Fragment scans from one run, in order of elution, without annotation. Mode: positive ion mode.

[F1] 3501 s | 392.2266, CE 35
| mz | Rel. Int. |
| --- | --- |
| 125.124 | 21.5 |
| 131.027 | 32.3 |
| 149.072 | 74.4 |
| 150.032 | 17.1 |
| 159.144 | 11.6 |
| 167.028 | 81.0 |
| 179.161 | 20.0 |
| 180.799 | 23.0 |
| 193.173 | 14.6 |
| 235.259 | 18.9 |
| 259.905 | 12.3 |
| 261.305 | 45.0 |
| 278.982 | 100.0 |
| 280.069 | 86.9 |
| 306.273 | 21.5 |
| 307.262 | 39.3 |
| 333.239 | 20.4 |
| 343.175 | 50.1 |
| 356.991 | 21.9 |
| 373.942 | 34.6 |
| 374.838 | 43.4 |
| 382.788 | 16.3 |

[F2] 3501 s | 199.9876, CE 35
| mz | Rel. Int. |
| --- | --- |
| 97.024 | 14.2 |
| 112.846 | 8.1 |
| 123.117 | 7.7 |
| 140.843 | 2.7 |
| 157.149 | 7.4 |
| 158.183 | 25.8 |
| 158.968 | 100.0 |
| 181.996 | 4.2 |
| 182.969 | 3.5 |

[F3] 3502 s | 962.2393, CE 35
| mz | Rel. Int. |
| --- | --- |
| 907.842 | 100.0 |
| 924.337 | 50.4 |

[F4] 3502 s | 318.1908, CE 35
| mz | Rel. Int. |
| --- | --- |
| 96.931 | 1.0 |
| 127.160 | 1.7 |
| 128.897 | 4.1 |
| 147.122 | 2.7 |
| 154.919 | 4.0 |
| 156.858 | 4.9 |
| 164.961 | 3.4 |
| 169.032 | 1.3 |
| 182.895 | 6.6 |
| 192.968 | 2.0 |
| 202.993 | 1.9 |
| 213.137 | 4.5 |
| 215.040 | 4.7 |
| 223.068 | 1.5 |
| 225.163 | 3.1 |
| 241.976 | 3.6 |
| 243.140 | 4.2 |
| 268.976 | 10.0 |
| 283.339 | 2.0 |
| 287.221 | 3.4 |
| 299.834 | 27.5 |
| 300.867 | 100.0 |

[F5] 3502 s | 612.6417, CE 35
| mz | Rel. Int. |
| --- | --- |
| 285.037 | 38.5 |
| 355.217 | 46.9 |
| 504.398 | 24.4 |
| 540.143 | 10.1 |
| 545.999 | 34.9 |
| 565.030 | 12.5 |
| 574.447 | 10.4 |
| 575.960 | 49.0 |
| 594.509 | 100.0 |
| 595.332 | 18.5 |
| 597.173 | 63.1 |
| 600.065 | 18.2 |

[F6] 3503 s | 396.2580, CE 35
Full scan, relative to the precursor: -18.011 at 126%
| mz | Rel. Int. |
| --- | --- |
| 137.030 | 4.6 |
| 181.231 | 27.1 |
| 210.966 | 12.5 |
| 220.981 | 8.6 |
| 231.249 | 9.7 |
| 238.260 | 19.2 |
| 265.238 | 51.6 |
| 266.955 | 13.2 |
| 277.992 | 11.5 |
| 304.309 | 7.5 |
| 310.750 | 20.1 |
| 320.148 | 8.2 |
| 321.919 | 8.3 |
| 337.357 | 22.9 |
| 343.025 | 14.0 |
| 350.118 | 20.3 |
| 352.011 | 26.2 |
| 355.149 | 32.1 |
| 373.194 | 16.1 |
| 378.206 | 100.0 |

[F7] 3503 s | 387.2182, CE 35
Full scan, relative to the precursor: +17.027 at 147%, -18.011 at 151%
| mz | Rel. Int. |
| --- | --- |
| 154.868 | 4.8 |
| 157.132 | 6.0 |
| 174.972 | 6.0 |
| 199.061 | 4.0 |
| 237.078 | 9.7 |
| 244.980 | 8.3 |
| 247.282 | 5.6 |
| 255.179 | 4.0 |
| 268.959 | 7.1 |
| 274.315 | 5.2 |
| 283.046 | 7.7 |
| 287.202 | 4.7 |
| 294.780 | 9.4 |
| 307.308 | 4.8 |
| 340.358 | 11.5 |
| 341.134 | 16.0 |
| 345.330 | 9.3 |
| 350.879 | 8.9 |
| 359.197 | 4.5 |
| 366.265 | 8.4 |
| 369.160 | 100.0 |
| 370.189 | 8.4 |

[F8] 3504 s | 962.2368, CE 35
| mz | Rel. Int. |
| --- | --- |
| 467.846 | 54.6 |
| 528.630 | 46.5 |
| 943.808 | 100.0 |

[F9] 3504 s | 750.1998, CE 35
| mz | Rel. Int. |
| --- | --- |
| 279.262 | 27.2 |
| 347.392 | 18.8 |
| 436.525 | 12.9 |
| 666.322 | 15.5 |
| 684.632 | 44.0 |
| 697.376 | 9.0 |
| 711.955 | 13.4 |
| 721.753 | 100.0 |

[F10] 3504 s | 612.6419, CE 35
| mz | Rel. Int. |
| --- | --- |
| 179.810 | 21.3 |
| 411.692 | 72.7 |
| 467.347 | 100.0 |
| 517.234 | 43.6 |
| 543.055 | 22.3 |
| 547.663 | 32.3 |
| 567.339 | 63.7 |
| 580.939 | 43.6 |
| 591.112 | 86.0 |
| 591.843 | 70.9 |
| 595.344 | 23.4 |

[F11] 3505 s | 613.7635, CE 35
| mz | Rel. Int. |
| --- | --- |
| 289.959 | 100.0 |
| 496.256 | 69.9 |
| 532.946 | 74.1 |
| 577.346 | 90.8 |
| 595.768 | 62.4 |

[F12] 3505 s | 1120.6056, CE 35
| mz | Rel. Int. |
| --- | --- |
| 410.058 | 30.0 |
| 512.824 | 18.6 |
| 575.982 | 15.2 |
| 670.718 | 72.6 |
| 682.203 | 22.3 |
| 758.009 | 40.1 |
| 868.942 | 62.4 |
| 889.682 | 100.0 |
| 932.001 | 72.8 |
| 990.077 | 49.5 |
| 1089.914 | 98.7 |

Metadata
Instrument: LTQ-FT (Thermo Fisher Scientific)
This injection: a blank or control run
Title: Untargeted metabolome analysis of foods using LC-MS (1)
